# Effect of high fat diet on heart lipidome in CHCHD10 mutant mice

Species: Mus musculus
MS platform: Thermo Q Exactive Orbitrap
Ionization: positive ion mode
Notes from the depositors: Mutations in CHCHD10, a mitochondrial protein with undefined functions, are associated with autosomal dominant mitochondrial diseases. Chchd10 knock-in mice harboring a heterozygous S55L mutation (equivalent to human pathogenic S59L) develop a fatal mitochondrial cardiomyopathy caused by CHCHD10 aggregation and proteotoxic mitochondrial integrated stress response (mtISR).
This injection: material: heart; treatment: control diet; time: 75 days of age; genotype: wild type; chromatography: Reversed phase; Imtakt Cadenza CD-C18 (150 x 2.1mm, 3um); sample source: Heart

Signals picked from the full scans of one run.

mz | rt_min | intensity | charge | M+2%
794.5083 | 16.27 | 4.2e6 | 1 | -
792.5896 | 16.27 | 3.2e6 | 1 | -
961.6713 | 16.27 | 6.9e5 | 1 | -
864.6198 | 16.29 | 7.4e5 | - | -
728.5175 | 16.31 | 4.6e6 | 1 | 15
816.5481 | 16.31 | 7.2e5 | 1 | -
741.5274 | 16.33 | 6.4e6 | 1 | 15
522.5970 | 16.33 | 3.3e6 | 1 | -
780.5493 | 16.33 | 1.2e6 | - | -
744.4927 | 16.33 | 1.1e6 | - | -
726.0580 | 16.33 | 6.2e5 | - | -
531.4079 | 16.37 | 1.8e6 | - | -
862.6205 | 16.37 | 6.1e5 | - | -
795.5698 | 16.39 | 2.6e6 | - | -
804.5897 | 16.39 | 1.7e6 | 1 | -
880.5064 | 16.39 | 1.3e6 | - | -
880.5808 | 16.39 | 1.0e6 | - | -
704.4946 | 16.39 | 8.8e5 | - | -
704.6590 | 16.39 | 7.8e5 | - | -
388.3418 | 16.39 | 7.1e5 | - | -
824.6156 | 16.39 | 6.7e5 | - | -
797.5871 | 16.39 | 6.2e5 | - | -
752.5201 | 16.41 | 8.3e5 | - | -
789.5307 | 16.41 | 6.6e5 | - | -
704.6286 | 16.42 | 1.2e6 | - | -
862.5569 | 16.42 | 8.7e5 | - | -
532.4108 | 16.42 | 7.6e5 | - | -
794.5668 | 16.44 | 5.9e6 | - | -
796.5833 | 16.44 | 1.4e6 | - | -
937.6635 | 16.44 | 1.1e6 | - | -
752.5566 | 16.46 | 2.4e6 | 1 | -
874.4929 | 16.46 | 2.0e6 | 1 | -
746.5121 | 16.48 | 4.1e6 | 1 | -
766.5731 | 16.48 | 3.8e6 | 1 | -
760.6243 | 16.48 | 2.1e6 | - | -
754.5329 | 16.48 | 1.9e6 | - | -
740.5568 | 16.48 | 8.1e5 | - | -
578.5212 | 16.50 | 1.1e6 | - | -
822.5929 | 16.50 | 1.0e6 | - | -
793.5554 | 16.52 | 1.9e6 | - | -
820.5221 | 16.54 | 4.8e6 | 1 | -
577.5182 | 16.56 | 2.7e6 | - | -
784.5136 | 16.56 | 2.1e6 | - | -
784.4987 | 16.58 | 4.1e6 | - | -
863.5613 | 16.62 | 1.9e6 | - | -
850.5590 | 16.64 | 4.0e6 | 1 | -
787.5810 | 16.64 | 3.0e6 | - | -
808.5207 | 16.67 | 6.3e6 | 1 | -
645.5448 | 16.67 | 2.6e6 | - | -
988.6830 | 16.67 | 2.1e6 | - | -
603.5335 | 16.67 | 2.1e6 | 1 | -
830.5649 | 16.69 | 4.6e6 | 1 | -
734.5106 | 16.69 | 3.4e6 | 1 | -
583.3234 | 16.69 | 1.9e6 | - | -
880.5886 | 16.69 | 1.7e6 | - | -
603.2919 | 16.69 | 1.5e6 | - | -
840.5739 | 16.71 | 3.1e6 | - | -
341.3045 | 16.71 | 2.4e6 | - | -
925.5166 | 16.71 | 1.2e6 | - | -
846.5400 | 16.73 | 7.2e5 | - | -
361.2732 | 16.73 | 4.0e5 | - | -
930.6039 | 16.75 | 6.4e6 | 1 | -
911.5520 | 16.75 | 1.4e6 | - | -
851.6275 | 16.75 | 6.4e5 | - | -
653.5492 | 16.77 | 3.8e6 | 1 | -
865.6409 | 16.77 | 3.0e6 | 1 | -
646.5491 | 16.77 | 6.1e5 | - | -
760.5265 | 16.79 | 2.4e6 | - | -
914.5806 | 16.79 | 1.2e6 | - | -
391.2836 | 16.79 | 6.5e5 | - | -
787.5053 | 16.81 | 4.5e6 | 1 | -
876.5720 | 16.81 | 2.9e6 | 1 | -
877.6423 | 16.83 | 1.6e6 | - | -
748.5260 | 16.85 | 6.0e6 | - | -
891.6559 | 16.85 | 2.6e6 | 1 | -
742.5752 | 16.85 | 2.6e6 | - | -
884.6151 | 16.86 | 1.9e6 | 1 | -
761.5284 | 16.86 | 9.9e5 | - | -
828.4916 | 16.88 | 2.0e6 | - | -
758.6807 | 16.92 | 3.6e6 | - | -
722.5119 | 16.94 | 1.7e6 | - | -
790.4752 | 16.96 | 3.4e6 | - | -
796.5251 | 16.96 | 2.5e6 | - | -
740.5449 | 16.96 | 2.5e6 | - | -
885.5460 | 16.96 | 2.1e6 | - | -
723.5154 | 16.96 | 1.7e6 | - | -
762.5275 | 16.96 | 1.6e6 | - | -
551.5029 | 16.98 | 4.8e6 | - | -
552.5063 | 17.00 | 2.8e6 | - | -
789.5447 | 17.02 | 1.2e6 | - | -
886.5489 | 17.06 | 1.3e6 | - | -
339.2889 | 17.06 | 1.2e6 | - | -
700.2323 | 17.07 | 1.9e6 | - | -
824.5423 | 17.09 | 1.0e6 | - | -
313.2730 | 17.09 | 5.0e5 | - | -
771.5141 | 17.11 | 5.2e6 | 1 | 20
701.2338 | 17.13 | 1.4e6 | - | -
842.5669 | 17.13 | 1.4e6 | - | -
742.5734 | 17.13 | 1.2e6 | - | -
884.6162 | 17.13 | 1.0e6 | - | -
826.5592 | 17.15 | 3.5e6 | 1 | -
822.5408 | 17.15 | 2.7e6 | 1 | -
770.5662 | 17.15 | 1.2e6 | 1 | -
850.5583 | 17.15 | 7.5e5 | - | -
834.5263 | 17.17 | 1.6e6 | - | -
638.6052 | 17.17 | 5.8e5 | - | -
909.5443 | 17.19 | 1.3e6 | 1 | -
858.5946 | 17.19 | 1.1e6 | - | -
532.4107 | 17.19 | 6.2e5 | - | -
804.5490 | 17.21 | 3.1e6 | 1 | -
727.5733 | 17.21 | 1.7e6 | 1 | -
799.5476 | 17.21 | 1.3e6 | - | -
910.6322 | 17.23 | 1.2e6 | - | -
778.5734 | 17.23 | 7.9e5 | - | -
762.5038 | 17.25 | 5.8e6 | 1 | -
690.5073 | 17.25 | 2.2e6 | 1 | -
672.5408 | 17.25 | 1.9e6 | 1 | -
821.5510 | 17.25 | 1.7e6 | - | -
599.5024 | 17.27 | 3.2e6 | 1 | -
651.5318 | 17.27 | 4.3e5 | - | -
724.5279 | 17.29 | 1.5e6 | - | -
840.5858 | 17.29 | 1.2e6 | 1 | -
710.5121 | 17.29 | 1.1e6 | - | -
846.5409 | 17.30 | 3.4e6 | 1 | 30
808.4596 | 17.30 | 1.8e6 | - | -
820.5474 | 17.32 | 3.1e6 | - | -
690.5419 | 17.34 | 2.8e6 | 1 | -
749.6151 | 17.34 | 1.5e6 | - | -
625.5189 | 17.36 | 6.4e6 | 1 | -
778.5365 | 17.36 | 4.8e6 | 1 | -
809.4850 | 17.36 | 1.9e6 | - | -
867.6543 | 17.36 | 1.4e6 | - | -
804.4940 | 17.36 | 1.3e6 | - | -
700.5717 | 17.36 | 1.3e6 | - | -
653.5494 | 17.38 | 2.5e6 | 1 | -
730.5950 | 17.38 | 9.2e5 | - | -
499.5203 | 17.38 | 4.8e5 | - | -
385.3462 | 17.38 | 4.1e5 | - | -
788.5173 | 17.40 | 5.7e6 | 1 | -
745.5582 | 17.40 | 9.6e5 | - | -
930.6038 | 17.42 | 3.1e6 | 1 | -
913.5807 | 17.42 | 1.7e6 | - | -
751.6007 | 17.42 | 1.7e6 | - | -
686.5542 | 17.44 | 4.0e6 | 1 | -
775.5924 | 17.44 | 3.8e6 | 1 | -
850.5568 | 17.44 | 3.2e6 | 1 | 18
794.5620 | 17.44 | 1.9e6 | 1 | -
784.6801 | 17.44 | 1.3e6 | - | -
744.5551 | 17.44 | 1.2e6 | - | -
911.5619 | 17.46 | 2.9e6 | 1 | -
838.6118 | 17.46 | 1.4e6 | - | -
651.5343 | 17.46 | 8.2e5 | - | -
716.5567 | 17.48 | 4.1e6 | - | -
814.6113 | 17.48 | 8.0e5 | - | -
856.5831 | 17.50 | 2.5e6 | 1 | -
918.6862 | 17.50 | 8.4e5 | - | -
823.5438 | 17.50 | 5.5e5 | - | -
798.5327 | 17.52 | 1.4e6 | - | -
810.6761 | 17.52 | 9.3e5 | - | -
814.5338 | 17.52 | 6.9e5 | - | -
738.6208 | 17.52 | 6.5e5 | - | -
1000.2860 | 17.52 | 3.2e5 | - | -
814.5710 | 17.53 | 5.5e6 | 1 | -
813.6070 | 17.53 | 4.9e6 | - | -
757.6368 | 17.53 | 9.6e5 | - | -
818.5670 | 17.55 | 2.5e6 | 1 | -
463.3311 | 17.55 | 1.1e6 | - | -
820.5791 | 17.57 | 3.5e6 | - | -
738.5051 | 17.57 | 2.0e6 | 1 | -
918.6051 | 17.57 | 2.0e6 | 1 | -
641.5498 | 17.57 | 1.8e6 | 1 | -
887.6339 | 17.57 | 1.5e6 | - | -
576.5702 | 17.57 | 1.1e6 | - | -
1191.7729 | 17.57 | 9.7e5 | 1 | -
762.5430 | 17.57 | 7.9e5 | - | -
864.5717 | 17.57 | 7.0e5 | - | -
492.4770 | 17.57 | 6.1e5 | - | -
774.5894 | 17.59 | 3.9e6 | - | -
792.6653 | 17.59 | 2.4e6 | 1 | -
429.3723 | 17.59 | 1.4e6 | - | -
742.5725 | 17.59 | 1.3e6 | - | -
901.5787 | 17.59 | 9.3e5 | - | -
780.5882 | 17.59 | 8.6e5 | - | -
586.4374 | 17.59 | 8.2e5 | - | -
339.2890 | 17.59 | 3.6e5 | - | -
692.5584 | 17.61 | 6.3e6 | 1 | 14
786.4810 | 17.61 | 4.0e6 | 1 | -
575.5033 | 17.61 | 2.2e6 | 1 | -
531.4071 | 17.61 | 1.9e6 | 1 | -
372.3185 | 17.61 | 1.1e6 | - | -
848.6127 | 17.61 | 9.8e5 | - | -
730.5192 | 17.63 | 1.1e6 | - | -
849.6473 | 17.65 | 5.2e6 | 1 | 19
508.2818 | 17.65 | 4.2e6 | 1 | -
731.5210 | 17.65 | 1.1e6 | - | -
385.2732 | 17.67 | 4.3e6 | 1 | -
749.5857 | 17.67 | 3.0e6 | - | -
364.2605 | 17.67 | 2.7e6 | 1 | -
653.5497 | 17.67 | 1.4e6 | 1 | -
680.5231 | 17.67 | 6.9e5 | - | -
